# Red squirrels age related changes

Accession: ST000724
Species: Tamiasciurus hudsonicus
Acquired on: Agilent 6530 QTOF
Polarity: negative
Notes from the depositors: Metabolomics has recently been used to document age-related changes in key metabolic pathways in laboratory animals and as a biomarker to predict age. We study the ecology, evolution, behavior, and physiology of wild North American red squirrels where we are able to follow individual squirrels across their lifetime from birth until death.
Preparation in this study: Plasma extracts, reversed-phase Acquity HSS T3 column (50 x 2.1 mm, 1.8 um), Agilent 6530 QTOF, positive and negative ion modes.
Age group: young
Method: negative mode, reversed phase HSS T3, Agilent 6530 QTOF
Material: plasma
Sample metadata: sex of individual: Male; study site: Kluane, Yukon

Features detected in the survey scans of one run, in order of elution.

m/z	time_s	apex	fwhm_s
411.203	1131	2.5e3	6
215.869	1131	2.5e3	19
351.217	1131	2.3e3	5
631.311	1131	2.2e3	5
373.198	1132	2.5e3	4
487.259	1133	2.2e3	5
221.946	1133	2.8e3	88
527.284	1133	2.0e3	15
627.372	1134	4.1e3	6
525.274	1134	2.9e3	5
333.203	1134	2.1e3	4
357.192	1135	4.5e3	4
635.342	1135	2.7e3	9
267.160	1136	2.9e3	5
215.869	1136	2.0e3	18
213.150	1137	6.9e3	5
257.175	1138	3.3e3	6
331.248	1138	3.0e3	5
323.150	1139	2.4e3	8
637.340	1139	1.9e3	6
211.170	1139	1.4e4	6
646.342	1139	5.6e3	6
636.318	1139	3.4e3	5
659.328	1140	2.1e3	8
329.233	1140	7.3e3	6
315.217	1141	5.7e3	5
266.103	1141	2.1e3	6
201.149	1142	2.6e3	5
609.358	1143	3.1e3	3
639.374	1143	6.4e3	5
433.189	1144	2.7e3	3
531.309	1144	1.0e4	5
515.236	1144	4.3e3	5
627.286	1144	4.0e3	5
401.289	1144	1.9e3	6
327.218	1145	3.3e3	6
413.218	1145	1.0e4	5
326.215	1145	4.0e3	5
503.321	1145	2.4e3	6
241.181	1146	5.8e3	7
